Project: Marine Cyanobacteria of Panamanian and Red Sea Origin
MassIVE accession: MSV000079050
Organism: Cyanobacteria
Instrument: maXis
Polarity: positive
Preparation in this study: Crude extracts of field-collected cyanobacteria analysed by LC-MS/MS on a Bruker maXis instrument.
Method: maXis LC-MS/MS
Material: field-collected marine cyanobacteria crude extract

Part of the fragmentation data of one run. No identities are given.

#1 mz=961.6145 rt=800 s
strong (>30%): 958.658 959.667 961.622
medium (5-30%): 257.110 285.110 303.114 304.135 313.106 314.176 321.146 331.117 349.123 350.130 359.181 367.138 377.199 405.191 406.180 423.198 734.607 789.476 790.488 842.629 898.633 899.624 901.603 902.624 957.631

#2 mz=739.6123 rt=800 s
strong (>30%): 735.598 736.601
medium (5-30%): 236.150 237.152 457.372 474.380 475.382 476.386 496.364 497.368 498.370 737.604
weak (<5%): 473.364 479.357

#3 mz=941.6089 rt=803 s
strong (>30%): 941.616
medium (5-30%): 121.096 374.169 660.363 662.341 666.273 685.372 734.583 937.546

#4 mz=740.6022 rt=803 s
strong (>30%): 736.599 737.601
medium (5-30%): 144.102 236.149 237.152 457.372 458.376 474.376 475.382 476.383 477.387 479.356 497.364 498.370 738.609 740.601
weak (<5%): 238.156 480.355 496.360 499.373 735.594

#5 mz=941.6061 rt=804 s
strong (>30%): 941.615
medium (5-30%): 348.178 349.129 498.314 659.355 660.341 685.371 710.644 780.596
weak (<5%): 134.098 367.138 392.173 497.294 937.687 938.547 938.672 939.626

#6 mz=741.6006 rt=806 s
strong (>30%): 477.387 737.607 738.617
medium (5-30%): 236.149 237.154 238.155 339.288 406.324 458.382 460.361 474.368 475.386 476.387 478.393 479.345 480.364 498.367 499.379 522.375 550.301 736.603 739.613 739.661
weak (<5%): 121.110 239.163 418.279 712.584 738.496

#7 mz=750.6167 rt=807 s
strong (>30%): 750.622
medium (5-30%): 236.149 406.330 407.335 461.363 669.506 746.594 747.589 747.659 748.611 748.657
weak (<5%): 104.107 362.336 395.339 408.348 460.357 462.361 465.402 469.267 470.382 474.377 486.366 487.383 497.305 523.380 682.541 747.485 747.521

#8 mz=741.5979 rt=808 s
strong (>30%): 737.600 738.609
medium (5-30%): 144.103 162.108 236.148 237.152 238.153 397.350 456.348 458.373 459.372 460.369 474.379 475.385 476.383 477.388 478.384 479.351 480.358 484.365 499.373 739.622 739.676
weak (<5%): 239.151 476.653 500.374 712.570 738.760

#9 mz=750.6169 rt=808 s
strong (>30%): 750.621
medium (5-30%): 236.149 406.329 407.333 746.585 747.594 747.654 748.607 748.660
weak (<5%): 104.109 116.069 125.125 132.101 135.118 144.099 237.151 245.221 291.273 309.159 380.321 408.330 409.350 460.356 465.405 466.404 523.324 669.510 709.380

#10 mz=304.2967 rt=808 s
strong (>30%): 304.298
medium (5-30%): 212.237

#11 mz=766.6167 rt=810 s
strong (>30%): 762.613 763.618 764.638
medium (5-30%): 130.083 132.101 236.149 237.153 238.152 423.372 424.383 460.392 473.346 474.384 479.358 498.374 499.380 500.384 501.397 502.403 509.290 614.495 625.515 734.589 761.618
weak (<5%): 104.111 163.114 497.364 735.605

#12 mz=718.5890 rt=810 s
strong (>30%): 380.317 381.316 718.594
medium (5-30%): 116.067 120.993 179.143 236.149 266.253 334.304 349.195 350.258 378.306 382.319 384.161 398.338 436.269 439.390 440.397 442.358 454.278 458.387 460.365 496.284 498.377 499.373 608.418 715.532 715.608

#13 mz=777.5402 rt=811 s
strong (>30%): 777.548
medium (5-30%): 497.305 498.311 521.307 522.306 695.524 774.621 775.528 775.612
weak (<5%): 104.105 105.071 203.050 221.078 236.150 239.234 247.058 267.085 313.274 337.274 338.288 495.286 498.375 523.320 536.344 708.537 718.528 773.594 775.686

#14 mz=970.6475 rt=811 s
strong (>30%): 970.655
medium (5-30%): 308.158 336.149 354.163 372.176 382.222 400.186 401.188 418.187 419.177 420.191 734.575 798.509 858.532 910.626 911.640 967.732 968.555 968.632 968.675 968.729

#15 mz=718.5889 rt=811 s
strong (>30%): 380.315 608.420
medium (5-30%): 114.056 116.069 236.151 260.132 265.252 324.150 348.979 377.285 378.282 381.318 398.325 439.387 440.394 453.012 458.380 460.370 460.399 487.386 496.293 497.291 533.384 564.432 574.489 609.426 715.386 715.529

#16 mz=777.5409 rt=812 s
strong (>30%): 777.548
medium (5-30%): 104.107 495.282 497.306 498.307 521.308 695.518 774.596 775.532
weak (<5%): 95.083 107.983 221.079 249.072 265.251 267.089 285.099 313.278 337.281 406.329 408.749 491.385 499.370 522.315 666.436 708.560 740.599 774.428 775.628

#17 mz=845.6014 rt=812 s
strong (>30%): 845.607
medium (5-30%): 207.096 279.082 297.093 306.139 421.270 461.231 462.237 733.493 778.549 785.591 786.596 842.641 843.641
weak (<5%): 218.096 235.103 280.082 310.161 449.207 548.274 621.368 731.528 734.512 734.590 777.547 787.576 841.640 842.497

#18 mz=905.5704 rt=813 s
strong (>30%): 567.260 626.272 627.278 905.574
medium (5-30%): 462.233 491.204 519.239 520.252 534.261 548.277 568.263 569.264 592.249 593.234 595.253 607.250 609.286 625.260 627.378 628.283 734.598 901.549 901.671 902.554 902.664 903.559
weak (<5%): 594.291 630.279

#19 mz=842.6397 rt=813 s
strong (>30%): 207.102 235.096 261.076 279.084 297.096 447.218 461.247 462.238 535.257 548.260 561.342 564.247 621.375 673.459 733.490 785.597 786.595 840.641 842.643
medium (5-30%): 156.088 179.119 192.077 517.262 569.264 674.475 730.515 731.523 787.600

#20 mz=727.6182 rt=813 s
strong (>30%): 474.383 496.360 685.435 723.601 724.603 725.514 725.605 727.624
medium (5-30%): 236.150 349.189 382.311 456.375 475.388 478.348 549.478 643.484 696.532 705.847 723.657 723.918 724.376 724.461 725.777

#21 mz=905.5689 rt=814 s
strong (>30%): 567.262 626.270 627.279 905.577
medium (5-30%): 533.249 568.262 593.277 594.265 628.282 629.280 901.553 902.553 903.555 903.639
weak (<5%): 167.102 259.183 462.243 492.235 566.264 596.255 609.266 625.255 626.422 869.504 870.510 903.809

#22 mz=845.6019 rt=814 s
strong (>30%): 845.608
medium (5-30%): 207.101 235.096 279.086 280.088 297.096 674.457 733.489 734.501 734.582 785.590 843.648
weak (<5%): 251.094 261.074 449.217 517.255 553.257 561.337 568.269 569.287 603.292 621.346 673.471 760.609 777.580 786.576 787.592 842.649

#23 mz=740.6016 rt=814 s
strong (>30%): 736.598 737.600
medium (5-30%): 236.148 237.152 238.154 457.367 458.374 474.375 475.379 476.384 477.386 497.363 498.367 738.609
weak (<5%): 480.357 499.373 740.604

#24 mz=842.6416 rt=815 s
strong (>30%): 207.106 235.095 279.082 297.098 673.455 785.587 786.590 842.648
medium (5-30%): 205.101 233.083 243.064 251.092 261.073 280.087 305.177 477.312 518.255 537.363 561.344 603.291 621.349 652.485 675.491 733.487 734.493 734.576 735.581 840.637

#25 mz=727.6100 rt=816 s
strong (>30%): 236.149 723.603 723.646 724.609 725.612
medium (5-30%): 123.101 456.370 474.379 478.345 496.359 643.484 725.512 725.695

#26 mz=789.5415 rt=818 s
strong (>30%): 789.548
medium (5-30%): 207.102 235.096 236.148 279.087 297.097 505.278 526.410 617.402 618.407 677.423 678.432 729.524 730.533 786.615 787.620
weak (<5%): 187.079 217.089 233.079 251.092 261.074 280.092 353.159 480.366 496.367 498.376 524.396 527.410

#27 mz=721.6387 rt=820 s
strong (>30%): 380.316 721.645
medium (5-30%): 116.072 236.148 237.152 381.320 382.313 439.391 440.390 452.292 460.366 461.369 472.361 474.379 480.372 486.377 487.378 496.356 498.377 591.231 608.430 704.655 718.581 719.575 719.631
weak (<5%): 131.066 442.349 719.490

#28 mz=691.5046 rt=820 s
strong (>30%): 579.382 689.497 691.508
medium (5-30%): 236.148 460.364 465.245 467.260 468.260 472.358 474.375 523.319 577.373 580.391 670.646 688.377 688.505 688.556 689.420

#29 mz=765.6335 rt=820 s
strong (>30%): 761.611 762.618
medium (5-30%): 200.127 207.101 236.149 237.151 279.085 297.098 481.381 496.369 497.371 498.379 499.384 500.390 501.396 502.399 734.582 763.616 765.644
weak (<5%): 104.111 280.085 353.161 423.361 466.285 480.359 482.373 735.593 760.591

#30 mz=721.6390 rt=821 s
strong (>30%): 380.314 721.645
medium (5-30%): 109.098 116.068 236.148 265.249 336.320 381.320 439.389 442.347 460.361 461.362 462.369 472.359 480.370 498.374 718.593 719.485
weak (<5%): 125.092 144.101 175.146 239.049 382.323 487.372 499.386 500.390 717.599 719.605

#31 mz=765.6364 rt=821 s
strong (>30%): 761.612 762.614 763.612 765.639
medium (5-30%): 104.104 144.102 207.100 236.149 237.152 238.154 353.159 409.220 465.284 479.348 480.368 481.376 496.362 497.367 498.377 499.379 500.388 501.394 502.398 522.384 734.594 763.519
weak (<5%): 243.065 279.084

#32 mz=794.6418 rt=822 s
strong (>30%): 790.550 791.555 794.647
medium (5-30%): 166.093 207.098 251.092 252.102 277.189 279.088 341.160 369.299 437.207 438.208 439.202 507.278 540.267 566.313 617.390 618.396 619.412 678.407 678.445 679.420 734.589 735.592 791.659 792.566 792.661

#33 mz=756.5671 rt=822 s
strong (>30%): 236.148 496.361 498.377 500.392 669.504 756.572
medium (5-30%): 144.103 391.279 413.261 478.347 480.365 481.370 482.381 497.364 499.381 501.396 670.504 671.510 682.538 683.543 752.631 753.641 754.634
weak (<5%): 162.111 200.127 237.151 479.357 515.376

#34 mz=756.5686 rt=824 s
strong (>30%): 236.149 496.361 498.377 500.394 669.504 670.505 753.640 756.573
medium (5-30%): 144.100 391.280 413.263 474.377 478.353 480.367 482.383 497.364 499.381 501.396 671.508 682.531 683.531 752.630 754.636
weak (<5%): 162.109 237.155 420.341 438.389 481.364

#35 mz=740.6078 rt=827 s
strong (>30%): 736.600 737.603
medium (5-30%): 236.150 237.152 238.154 457.374 474.379 475.381 476.387 477.386 479.357 497.369 498.374 738.614 740.616
weak (<5%): 144.102 397.348 456.377 458.376 480.355 496.366 499.372 737.514

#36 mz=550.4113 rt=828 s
strong (>30%): 458.355 550.417
medium (5-30%): 107.084 119.083 121.101 131.086 133.064 135.081 145.100 146.106 147.115 156.093 157.101 159.116 161.130 169.101 170.111 171.119 173.096 173.131 177.162 185.130 195.114 197.134 199.146 203.143 210.135 459.356

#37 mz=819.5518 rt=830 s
strong (>30%): 537.303 819.561
medium (5-30%): 236.154 269.058 275.097 298.097 347.250 407.283 474.372 475.311 644.534 651.492 733.562 815.609 816.663 817.603
weak (<5%): 280.079 449.293 493.291 504.414 538.309 539.304 643.532 734.561 777.647 815.536 816.546

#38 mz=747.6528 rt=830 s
strong (>30%): 406.331 747.658
medium (5-30%): 116.071 144.104 360.324 407.335 408.335 465.406 486.383 487.385 637.445 709.378 743.613 745.555
weak (<5%): 137.059 150.926 291.274 299.126 397.337 424.343 474.372 490.345 494.344 575.505 633.410 634.443 710.381 744.528

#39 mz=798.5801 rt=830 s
strong (>30%): 798.581
medium (5-30%): 111.114 122.101 339.292 340.287 341.155 343.149 353.307 369.306 392.182 433.235 455.207 512.289 515.388 574.336 575.339 630.400 686.460 687.462 709.423 794.545 794.647 795.547 795.656 796.509 796.657
weak (<5%): 236.151 446.276

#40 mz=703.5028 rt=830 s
strong (>30%): 703.512
medium (5-30%): 236.149 446.342 446.390 479.261 480.266 591.386 593.398 700.521 701.506
weak (<5%): 202.229 275.124 411.345 461.263 472.363 498.380 592.390 670.421 700.565 701.550

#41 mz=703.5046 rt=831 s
strong (>30%): 703.513
medium (5-30%): 479.263 480.270 591.388 592.393 701.543
weak (<5%): 116.072 237.156 237.225 283.283 445.372 446.379 454.348 461.244 472.364 474.370 498.373 593.394 700.459 700.529 701.395

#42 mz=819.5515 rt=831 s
strong (>30%): 537.301 819.561
medium (5-30%): 207.095 242.108 279.089 324.144 339.287 392.289 493.300 495.337 509.305 538.306 552.425 588.619 643.530 651.480 733.557 734.571 776.630 777.628 790.615 806.645 816.678
weak (<5%): 280.148 297.092 551.404 706.540

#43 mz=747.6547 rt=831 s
strong (>30%): 406.330 745.557 747.659
medium (5-30%): 116.073 162.114 236.149 263.263 335.144 378.348 380.316 407.340 408.346 409.354 469.368 486.378 487.377 498.377 524.329 635.453 709.380 744.544 744.625 745.421
weak (<5%): 458.381 466.423 480.367 494.376 712.577

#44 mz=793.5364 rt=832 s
strong (>30%): 511.288 793.541
medium (5-30%): 132.103 146.119 217.033 279.086 297.097 313.269 341.153 437.207 483.287 493.325 509.313 512.287 537.308 538.302 574.331 617.508 686.463 789.559 789.596 790.573 790.658 791.462 791.555 791.585 791.638 791.665

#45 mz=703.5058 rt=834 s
strong (>30%): 703.512
medium (5-30%): 479.264 591.388 592.391
weak (<5%): 219.213 236.146 367.135 368.136 372.403 391.288 392.297 394.379 423.197 446.353 447.394 461.253 475.372 480.271 481.262 495.332 517.314 535.322 593.395 594.400 647.442 648.454 700.600 701.545

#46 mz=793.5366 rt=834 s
strong (>30%): 793.542
medium (5-30%): 256.126 453.209 511.287 512.288 537.307 617.508 686.460 789.580 790.561 790.655 791.561 791.654
weak (<5%): 181.045 199.032 236.148 279.085 297.104 313.280 353.127 437.204 513.295 529.304 534.337 535.341 538.312 734.590 791.585

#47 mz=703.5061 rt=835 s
strong (>30%): 703.514
medium (5-30%): 479.264 591.386 592.391
weak (<5%): 236.150 322.164 366.300 367.135 434.292 461.249 474.382 480.267 481.259 535.324 593.394 647.443 701.551

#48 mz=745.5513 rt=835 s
strong (>30%): 745.560
medium (5-30%): 236.152 378.302 391.163 406.261 406.329 407.330 408.353 458.381 465.407 472.364 474.384 486.382 487.375 498.381 498.825 500.398 521.311 587.430 634.438 635.450 657.515 670.593 684.560 741.609 742.628 743.578 743.631

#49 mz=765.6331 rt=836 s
strong (>30%): 236.147 761.611 762.617
medium (5-30%): 94.861 104.107 146.115 181.054 237.155 239.239 297.097 412.252 475.382 476.386 484.388 496.357 497.368 498.375 499.386 500.392 501.397 502.400 503.410 523.380 734.589 737.610 762.675 763.530 763.624

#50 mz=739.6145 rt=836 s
strong (>30%): 735.597 736.601
medium (5-30%): 236.149 237.152 457.371 474.379 475.384 476.385 496.362 497.368 498.373 737.605
weak (<5%): 144.099 238.155 456.373 458.372 479.358

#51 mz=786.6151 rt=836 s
strong (>30%): 236.148 786.624
medium (5-30%): 130.083 474.376 480.368 496.366 497.370 498.381 500.404 506.385 508.399 524.396 526.409 527.408 528.416 628.484 695.529 783.651 784.606 784.664
weak (<5%): 117.077 144.104 341.306 522.386 525.397 729.523 782.656 784.628
